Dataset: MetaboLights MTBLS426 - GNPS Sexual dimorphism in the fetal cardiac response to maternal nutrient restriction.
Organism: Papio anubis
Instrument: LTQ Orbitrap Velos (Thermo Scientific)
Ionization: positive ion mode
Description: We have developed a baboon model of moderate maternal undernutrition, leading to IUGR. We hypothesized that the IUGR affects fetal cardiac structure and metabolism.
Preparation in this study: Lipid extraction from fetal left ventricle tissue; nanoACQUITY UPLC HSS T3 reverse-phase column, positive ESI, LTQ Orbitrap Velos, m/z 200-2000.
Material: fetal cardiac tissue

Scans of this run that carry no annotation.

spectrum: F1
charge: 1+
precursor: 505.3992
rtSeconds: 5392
peak_list:
  249.259: 7
  300.319: 5
  352.028: 4
  371.378: 5
  379.390: 8
  417.365: 11
  420.340: 10
  445.410: 40
  446.350: 10
  447.361: 26
  461.680: 14
  463.481: 14
  469.852: 7
  474.461: 5
  487.493: 100
  488.281: 23
  497.101: 19
  497.934: 5

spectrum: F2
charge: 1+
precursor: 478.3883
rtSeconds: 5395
peak_list:
  225.194: 11
  251.304: 19
  283.178: 10
  394.290: 9
  416.444: 29
  418.442: 26
  419.286: 33
  420.155: 21
  421.419: 12
  422.304: 9
  433.412: 15
  437.263: 13
  442.488: 24
  443.475: 10
  447.508: 11
  460.520: 100
  461.490: 69
  470.529: 11

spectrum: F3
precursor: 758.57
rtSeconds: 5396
peak_list:
  183.991: 100
  503.014: 3
  575.661: 2
  634.727: 4
  698.650: 2
  699.675: 7
  739.825: 4
  740.640: 6
  741.503: 3

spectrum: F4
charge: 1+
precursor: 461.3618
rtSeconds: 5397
peak_list:
  85.090: 24
  99.080: 55
  141.008: 100
  148.924: 8
  155.057: 59
  289.171: 93
  303.100: 94
  307.201: 45
  321.175: 52
  361.289: 8
  387.475: 9
  401.320: 40
  402.289: 10
  403.308: 58
  404.184: 11
  442.864: 16
  443.487: 45
  444.436: 28

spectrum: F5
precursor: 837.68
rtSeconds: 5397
peak_list:
  146.982: 7
  184.073: 4
  654.615: 100
  778.607: 94
  837.682: 18

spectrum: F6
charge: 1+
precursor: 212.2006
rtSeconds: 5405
peak_list:
  99.069: 7
  111.065: 16
  124.015: 8
  126.108: 6
  138.087: 10
  142.081: 8
  152.092: 35
  153.139: 18
  156.101: 8
  170.134: 43
  176.220: 12
  177.151: 23
  184.028: 14
  194.173: 100

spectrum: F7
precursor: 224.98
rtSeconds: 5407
peak_list:
  108.904: 1
  138.000: 2
  162.001: 1
  164.922: 1
  166.957: 15
  166.978: 1
  179.027: 3
  183.113: 1
  184.968: 1
  196.966: 1
  197.081: 1
  207.976: 1
  224.979: 100

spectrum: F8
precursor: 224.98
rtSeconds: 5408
peak_list:
  95.092: 18
  105.083: 5
  111.104: 6
  115.094: 7
  137.082: 8
  141.910: 14
  149.178: 6
  164.927: 7
  167.120: 8
  179.083: 79
  182.089: 6
  183.096: 12
  183.906: 43
  189.224: 25
  197.109: 14
  206.168: 6
  207.151: 100
  208.191: 6
